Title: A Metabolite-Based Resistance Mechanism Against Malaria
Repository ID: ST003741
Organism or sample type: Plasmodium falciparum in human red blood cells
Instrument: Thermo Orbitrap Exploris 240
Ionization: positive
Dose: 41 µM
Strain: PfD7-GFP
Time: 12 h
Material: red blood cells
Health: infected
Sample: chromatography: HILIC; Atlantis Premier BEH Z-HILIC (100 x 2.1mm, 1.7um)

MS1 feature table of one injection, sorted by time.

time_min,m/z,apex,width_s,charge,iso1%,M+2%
16.26,805.529,3.3e5,12,-,-,-
16.26,885.742,3.1e5,12,-,-,-
16.26,799.786,3.0e5,21,-,-,-
16.26,850.112,2.3e5,9,-,-,-
16.26,755.099,1.9e5,10,-,-,-
16.26,887.823,1.7e5,9,-,-,-
16.26,801.101,1.5e5,7,-,-,-
16.28,846.885,4.3e5,10,-,-,-
16.28,723.144,3.4e5,8,-,-,-
16.28,896.524,3.2e5,36,-,-,-
16.28,794.051,2.4e5,22,-,-,-
16.28,88.568,2.3e5,77,-,-,-
16.28,892.819,2.2e5,12,-,-,-
16.28,887.879,2.1e5,17,-,-,-
16.28,857.167,1.8e5,8,-,-,-
16.28,894.700,1.7e5,10,-,-,-
16.28,758.651,1.7e5,7,-,-,-
16.29,799.891,4.0e5,19,-,-,-
16.29,846.829,3.4e5,22,-,-,-
16.29,888.468,3.3e5,13,-,-,-
16.29,760.148,3.2e5,6,-,-,-
16.29,798.788,2.7e5,16,-,-,-
16.29,796.526,2.5e5,13,-,-,-
16.29,760.098,2.4e5,6,-,-,-
16.29,805.425,2.3e5,18,-,-,-
16.29,721.621,2.2e5,14,-,-,-
16.29,795.895,1.6e5,6,-,-,-
16.31,838.108,4.4e5,18,-,-,-
16.31,846.997,3.6e5,20,-,-,-
16.31,837.941,3.2e5,16,-,-,-
16.31,794.946,3.0e5,17,-,-,-
16.31,688.456,2.6e5,10,-,-,-
16.31,892.760,2.5e5,24,-,-,-
16.31,894.349,2.3e5,31,-,-,-
16.31,836.941,1.8e5,8,3,146,-
16.31,890.233,1.7e5,9,-,-,-
16.32,846.940,4.4e5,27,-,-,-
16.32,799.996,3.8e5,15,-,-,-
16.32,793.840,3.1e5,19,-,-,-
16.32,797.736,3.0e5,19,-,-,-
16.32,837.219,2.9e5,10,-,-,-
16.32,802.101,2.8e5,11,-,-,-
16.32,757.950,2.2e5,15,-,-,-
16.32,840.110,2.2e5,15,-,-,-
16.32,714.725,1.7e5,13,-,-,-
16.34,893.995,4.0e5,20,-,-,-
16.34,887.232,3.1e5,14,-,-,-
16.34,802.470,2.8e5,16,-,-,-
16.34,838.331,2.5e5,33,-,-,-
16.34,843.164,2.1e5,27,-,-,-
16.35,797.684,2.8e5,17,-,-,-
16.35,847.107,2.3e5,15,-,-,-
16.35,890.293,2.2e5,24,-,-,-
16.37,796.052,4.3e5,11,-,-,-
16.37,779.608,3.5e5,72,-,-,-
16.37,893.644,2.9e5,17,-,-,-
16.37,794.577,2.9e5,25,-,-,-
16.37,794.156,2.6e5,28,-,-,-
16.37,837.051,2.2e5,6,-,-,-
16.37,858.449,2.2e5,9,-,-,-
16.37,836.439,1.8e5,8,-,-,-
16.37,850.614,1.7e5,7,-,-,-
16.37,836.163,1.6e5,5,-,-,-
16.37,760.199,1.5e5,6,-,-,-
16.38,721.335,5.9e5,10,-,-,-
16.38,794.893,4.5e5,10,-,-,-
16.38,890.057,3.8e5,21,-,-,-
16.38,888.057,3.7e5,25,-,-,-
16.38,887.409,3.2e5,15,-,-,-
16.38,887.939,3.0e5,15,-,-,-
16.38,896.290,2.8e5,17,-,-,-
16.38,845.663,2.3e5,22,-,-,-
16.38,840.833,2.3e5,7,-,-,-
16.38,846.439,2.1e5,7,-,-,-
16.38,838.552,2.0e5,21,-,-,-
16.38,723.479,2.0e5,21,-,-,-
16.38,893.699,1.7e5,5,-,-,-
16.40,838.888,5.7e5,9,-,-,-
16.40,850.391,4.4e5,17,-,-,-
16.40,894.289,4.2e5,22,-,-,-
16.40,888.409,2.9e5,19,-,-,-
16.40,802.419,2.5e5,35,-,-,-
16.40,896.702,2.2e5,8,-,-,-
16.40,838.441,2.1e5,5,3,231,-
16.40,762.348,1.7e5,6,-,-,-
16.40,98.981,1.4e5,8,-,-,-
16.42,721.526,6.0e5,5,-,-,-
16.42,797.580,5.6e5,13,-,-,-
16.42,794.736,4.8e5,16,-,-,-
16.42,800.102,4.3e5,15,-,-,-
16.42,844.162,3.8e5,18,-,-,-
16.42,802.365,3.5e5,4,-,-,-
16.42,896.644,3.4e5,5,-,-,-
16.42,800.418,3.2e5,26,-,-,-
16.42,813.215,2.8e5,26,-,-,-
16.42,843.219,2.7e5,10,-,-,-
16.42,793.208,2.6e5,15,-,-,-
16.42,885.632,2.6e5,16,-,-,-
16.42,805.739,2.5e5,15,-,-,-
16.42,802.630,2.4e5,5,-,-,-
16.42,847.272,2.4e5,6,-,-,-
16.42,858.394,2.4e5,39,-,-,-
16.42,88.562,2.1e5,76,-,-,-
16.42,857.769,2.1e5,6,-,-,-
16.42,858.114,1.9e5,7,-,-,-
16.42,887.466,1.8e5,12,-,-,-
16.43,796.738,5.5e5,6,-,-,-
16.43,721.097,5.2e5,11,-,-,-
16.43,843.274,4.1e5,12,-,-,-
16.43,793.998,3.6e5,23,-,-,-
16.43,839.165,3.4e5,25,-,-,-
16.43,721.478,3.2e5,62,-,-,-
16.43,794.524,2.3e5,9,-,-,-
16.43,837.331,1.9e5,20,2,116,-
16.43,760.297,1.9e5,9,-,-,-
16.43,889.232,1.9e5,8,-,-,-
16.43,723.240,1.9e5,6,-,-,-
16.43,846.662,1.9e5,8,-,-,-
16.43,839.998,1.9e5,7,-,-,-
16.43,845.997,1.4e5,6,-,-,-
16.45,889.822,6.0e5,62,-,-,-
16.45,890.116,3.6e5,15,-,-,-
16.45,802.156,3.2e5,15,-,-,-
16.45,758.001,2.8e5,16,-,-,-
16.45,794.208,2.7e5,11,-,-,-
16.45,759.048,2.5e5,5,-,-,-
16.45,885.408,2.2e5,11,-,-,-
16.45,813.108,1.8e5,7,-,-,-
16.45,848.105,1.7e5,6,-,-,-
16.45,889.174,1.5e5,11,-,-,-
16.46,799.052,4.6e5,6,-,-,-
16.46,723.384,3.8e5,9,-,-,-
16.46,802.525,3.5e5,8,-,-,-
16.46,841.944,3.3e5,50,-,-,-
16.46,795.051,3.0e5,27,-,-,-
16.46,885.522,2.8e5,4,-,-,-
16.46,838.385,2.7e5,6,-,-,-
16.46,796.631,2.2e5,15,-,-,-
16.46,888.879,2.2e5,10,-,-,-
16.46,760.448,1.8e5,8,-,-,-
16.46,890.174,1.8e5,6,-,-,-
16.46,892.818,1.7e5,9,-,-,-
16.48,850.502,3.1e5,23,-,-,-
16.48,723.144,2.9e5,11,-,-,-
16.48,795.208,2.3e5,9,-,-,-
16.48,896.763,1.8e5,15,-,-,-
16.49,842.000,3.5e5,20,-,-,-
16.49,889.587,3.2e5,15,-,-,-
16.49,839.665,2.9e5,34,-,-,-
16.49,760.047,2.2e5,7,-,-,-
16.49,688.502,2.1e5,6,-,-,-
16.49,896.406,1.9e5,11,-,-,-
16.49,794.368,1.6e5,6,-,-,-
16.49,794.261,1.3e5,6,-,-,-
16.51,887.173,4.3e5,13,-,-,-
16.51,889.467,3.9e5,9,-,-,-
16.51,760.247,3.9e5,22,-,-,-
16.51,839.777,3.1e5,22,-,-,-
16.51,850.559,3.0e5,25,-,-,-
16.51,756.450,2.7e5,9,-,-,-
16.51,885.797,2.3e5,18,-,-,-
16.51,845.384,2.2e5,6,-,-,-
16.51,772.604,2.2e5,10,-,-,-
16.51,759.751,2.0e5,10,-,-,-
16.51,849.221,1.7e5,6,-,-,-
16.51,759.998,1.7e5,6,-,-,-
16.52,844.108,3.8e5,29,-,-,-
16.52,891.470,2.9e5,15,-,-,-
16.52,756.299,2.2e5,5,-,-,-
16.52,758.801,2.0e5,6,-,-,-
16.54,889.763,6.3e5,7,-,-,-
16.54,759.551,6.1e5,16,-,-,-
16.54,796.473,3.8e5,11,-,-,-
16.54,795.315,3.6e5,15,-,-,-
16.54,837.552,2.4e5,6,-,-,-
16.54,757.752,2.1e5,24,-,-,-
16.54,800.942,1.6e5,8,-,-,-
16.54,848.327,1.6e5,9,-,-,-
16.55,838.831,4.9e5,17,-,-,-
16.55,760.349,3.3e5,6,-,-,-
16.55,793.946,3.2e5,20,-,-,-
16.55,845.773,2.8e5,8,-,-,-
16.55,795.526,2.6e5,10,-,-,-
16.55,758.650,2.5e5,6,-,-,-
16.55,759.898,2.3e5,16,-,-,-
16.55,838.442,1.8e5,8,-,-,-
16.55,794.313,1.7e5,8,-,-,-
16.57,723.287,3.2e5,8,-,-,-
16.57,757.702,3.0e5,29,-,-,-
16.57,858.225,2.7e5,9,-,-,-
16.57,796.526,2.6e5,9,-,-,-
16.57,723.430,2.5e5,16,-,-,-
16.57,892.586,1.5e5,14,-,-,-
16.57,93.507,1.0e5,7,-,-,-
16.58,795.000,2.7e5,22,-,-,-
16.58,848.499,2.3e5,6,-,-,-
16.58,836.164,2.2e5,9,-,-,-
16.58,802.630,2.0e5,6,-,-,-
16.58,803.365,1.7e5,12,-,-,-
16.58,760.198,1.4e5,4,-,-,-
16.60,805.688,4.2e5,12,-,-,-
16.60,844.719,4.0e5,14,-,-,-
16.60,839.609,3.1e5,14,-,-,-
16.60,798.684,3.0e5,11,-,-,-
16.60,724.189,1.9e5,7,-,-,-
16.60,722.430,1.8e5,6,-,-,-
16.61,796.685,2.7e5,6,-,-,-
16.61,847.162,2.1e5,9,-,-,-
16.61,794.470,1.9e5,7,-,-,-
16.61,858.170,1.9e5,11,-,-,-
16.63,798.579,4.8e5,8,-,-,-
16.63,797.895,4.7e5,18,-,-,-
16.63,759.651,3.7e5,18,-,-,-
16.63,722.382,3.1e5,16,-,-,-
16.63,848.162,2.5e5,6,-,-,-
16.63,837.108,2.2e5,26,-,-,-
16.63,813.110,1.9e5,8,-,-,-
16.65,838.275,3.6e5,19,3,99,-
16.65,760.649,3.4e5,6,-,-,-
16.65,760.499,3.1e5,9,-,-,-
16.65,889.408,2.4e5,22,-,-,-
16.65,848.052,1.7e5,5,-,-,-
16.66,840.721,4.5e5,21,-,-,-
16.66,803.049,2.8e5,15,-,-,-
16.66,843.218,2.8e5,9,-,-,-
16.66,758.200,2.6e5,22,-,-,-
16.66,886.467,2.4e5,18,-,-,-
16.66,848.944,2.2e5,11,-,-,-
16.66,857.168,2.2e5,17,-,-,-
16.66,795.157,2.2e5,15,-,-,-
16.66,896.055,1.9e5,6,-,-,-
16.68,842.888,6.1e5,8,-,-,-
16.68,893.350,6.0e5,12,-,-,-
16.68,800.366,4.8e5,16,-,-,-
16.68,758.600,4.2e5,18,-,-,-
16.68,798.632,3.8e5,10,-,-,-
16.68,892.527,3.5e5,15,-,-,-
16.68,851.274,3.3e5,10,-,-,-
16.68,846.272,3.1e5,11,-,-,-
16.68,842.999,3.0e5,35,3,141,-
16.68,885.632,2.5e5,14,-,-,-
16.68,894.939,2.4e5,9,-,-,-
16.68,123.040,1.7e5,6,-,-,-
16.69,893.469,6.2e5,17,-,-,-
16.69,128.019,6.1e5,11,-,-,-
16.69,796.262,5.3e5,11,-,-,-
16.69,799.736,4.9e5,6,-,-,-
16.69,795.578,4.3e5,7,-,-,-
16.69,797.632,3.7e5,28,-,-,-
16.69,765.401,3.6e5,15,-,-,-
16.69,721.526,3.6e5,12,-,-,-
16.69,759.799,3.5e5,7,-,-,-
16.69,758.150,3.2e5,8,-,-,-
16.69,94.045,3.2e5,7,-,-,-
16.69,894.525,3.1e5,21,-,-,-
16.69,850.447,3.1e5,48,-,-,-
16.69,843.053,3.0e5,21,-,-,-
16.69,847.884,2.9e5,21,-,-,-
16.69,840.832,2.8e5,30,-,-,-
16.69,845.717,2.8e5,22,3,110,-
16.69,849.826,2.8e5,8,-,-,-
16.69,890.057,2.6e5,9,-,-,-
16.69,805.528,2.5e5,13,-,-,-
16.69,850.666,2.5e5,11,-,-,-
16.69,846.661,2.1e5,5,-,-,-
16.71,845.052,5.9e5,6,1,52,-
16.71,241.999,5.4e5,9,-,-,-
16.71,758.550,5.3e5,9,-,-,-
16.71,839.441,4.8e5,18,-,-,-
16.71,846.217,4.2e5,8,-,-,-
16.71,801.839,3.6e5,12,-,-,-
16.71,848.774,3.5e5,6,2,89,-
16.71,794.156,3.4e5,6,-,-,-
16.71,794.103,3.4e5,11,-,-,-
16.71,894.879,3.2e5,6,-,-,-
16.71,894.231,3.0e5,55,-,-,-
16.71,846.552,2.6e5,14,-,-,-
16.71,722.238,2.5e5,8,-,-,-
16.71,192.061,2.3e5,10,-,-,-
16.71,838.388,2.2e5,14,-,-,-
16.71,851.554,2.2e5,11,-,-,-
16.71,721.572,2.0e5,7,-,-,-
16.71,804.313,1.9e5,7,-,-,-
16.72,223.989,6.0e5,9,-,-,-
16.72,758.350,6.0e5,14,-,-,-
16.72,893.409,5.4e5,16,-,-,-
16.72,797.999,5.2e5,25,-,-,-
16.72,800.419,4.5e5,14,-,-,-
16.72,842.943,4.4e5,18,-,-,-
16.72,894.702,4.4e5,17,-,-,-
16.72,844.053,4.3e5,21,-,-,-
16.72,337.969,4.0e5,9,-,-,-
16.72,800.315,4.0e5,11,-,-,-
16.72,228.195,4.0e5,169,-,-,-
16.72,848.885,3.9e5,8,-,-,-
16.72,893.644,3.8e5,17,-,-,-
16.72,850.052,3.5e5,10,-,-,-
16.72,758.700,3.4e5,19,-,-,-
16.72,761.750,3.1e5,6,-,-,-
16.72,804.155,2.8e5,8,-,-,-
16.72,848.659,2.6e5,7,3,109,-
16.72,848.608,2.4e5,12,-,-,-
16.72,888.999,2.3e5,8,-,-,-
16.72,798.737,2.3e5,10,-,-,-
16.72,800.893,2.1e5,13,-,-,-
16.72,146.030,2.0e5,6,-,-,-
16.74,796.105,6.2e5,4,-,-,-
16.74,799.579,6.2e5,13,-,-,-
16.74,758.500,6.1e5,16,-,-,-
16.74,799.682,6.0e5,9,-,-,-
16.74,890.351,5.6e5,7,-,-,-
16.74,796.420,5.5e5,10,-,-,-
16.74,758.250,5.2e5,22,-,-,-
16.74,840.775,5.0e5,6,-,-,-
16.74,838.664,4.8e5,10,-,-,-
16.74,844.108,4.4e5,14,-,-,-
16.74,891.294,3.7e5,16,-,-,-
16.74,894.643,3.5e5,12,-,-,-
16.74,845.219,3.2e5,20,-,-,-
16.74,800.787,3.1e5,19,-,-,-
16.74,801.997,2.9e5,8,-,-,-
16.74,891.586,2.6e5,18,-,-,-
16.74,845.827,2.6e5,13,-,-,-
16.74,846.441,2.3e5,12,-,-,-
16.74,851.665,2.2e5,8,-,-,-
16.74,896.761,2.2e5,10,-,-,-
16.74,309.974,2.1e5,7,-,-,-
16.74,339.966,1.8e5,5,-,-,-
16.74,851.438,1.7e5,8,-,-,-
16.74,845.549,1.6e5,9,-,-,-
16.75,797.947,4.7e5,26,-,-,-
16.75,845.164,4.6e5,15,1,41,-
16.75,801.576,3.4e5,8,-,-,-
16.75,840.109,2.9e5,14,-,-,-
16.75,891.468,2.7e5,7,-,-,-
16.75,756.601,2.7e5,18,-,-,-
16.75,888.880,2.5e5,7,-,-,-
16.75,839.943,2.4e5,16,-,-,-
16.75,722.428,2.4e5,6,-,-,-
16.75,839.275,2.4e5,25,-,-,-
16.75,888.761,2.3e5,8,-,-,-
16.75,894.761,2.3e5,13,-,-,-
16.75,898.876,2.3e5,8,-,-,-
16.77,800.472,5.1e5,17,-,-,-
16.77,893.584,4.5e5,12,-,-,-
16.77,846.105,4.4e5,6,-,-,-
16.77,892.468,4.1e5,9,-,-,-
16.77,839.998,3.4e5,17,-,-,-
16.77,800.840,2.6e5,7,-,-,-
16.77,848.215,2.5e5,7,2,128,-
16.77,804.522,2.5e5,9,-,-,-
16.77,895.994,2.3e5,18,-,-,-
16.77,852.105,1.7e5,5,-,-,-
16.78,892.409,4.6e5,18,-,-,-
16.78,889.999,4.4e5,22,-,-,-
16.78,850.220,3.7e5,11,-,-,-
16.78,845.108,3.4e5,17,2,70,-
16.78,839.386,3.2e5,6,-,-,-
16.78,804.209,2.9e5,8,-,-,-
16.78,805.422,2.9e5,23,-,-,-
16.78,803.415,2.8e5,6,-,-,-
16.78,890.173,2.5e5,5,-,-,-
16.78,840.053,2.4e5,31,-,-,-
16.78,794.525,2.1e5,6,-,-,-
16.78,852.884,1.9e5,7,-,-,-
16.80,842.277,6.2e5,22,-,-,-
16.80,891.763,5.3e5,16,-,-,-
16.80,800.577,4.5e5,22,-,-,-
16.80,758.651,4.2e5,6,-,-,-
16.80,845.330,3.6e5,12,-,-,-
16.80,858.394,2.9e5,8,-,-,-
16.80,845.275,2.7e5,42,3,88,-
16.80,723.382,2.5e5,6,-,-,-
16.80,723.430,1.8e5,17,-,-,-
16.80,801.418,1.5e5,12,-,-,-
16.82,800.260,3.5e5,38,-,-,-
16.82,849.052,2.9e5,9,-,-,-
16.82,723.192,2.9e5,43,-,-,-
16.82,888.467,2.3e5,28,-,-,-
16.82,858.224,2.1e5,10,-,-,-
16.83,839.220,3.6e5,6,-,-,-
16.83,894.583,3.6e5,18,-,-,-
16.83,894.466,3.0e5,6,1,59,-
16.83,797.789,2.3e5,18,-,-,-
16.83,888.058,2.3e5,5,-,-,-
16.83,851.717,1.8e5,9,-,-,-
16.83,845.770,1.7e5,10,-,-,-
16.85,799.891,4.6e5,10,-,-,-
16.85,799.996,3.8e5,14,-,-,-
16.85,796.737,3.7e5,11,-,-,-
16.85,888.351,3.4e5,36,-,-,-
16.85,885.689,3.0e5,8,-,-,-
16.85,845.384,2.3e5,6,-,-,-
16.85,800.050,1.6e5,8,-,-,-
16.86,842.054,3.4e5,18,-,-,-
16.86,805.688,3.3e5,15,-,-,-
16.86,759.100,2.9e5,9,-,-,-
16.88,758.199,3.7e5,10,-,-,-
16.88,794.946,3.1e5,7,-,-,-
16.88,794.103,3.0e5,17,-,-,-
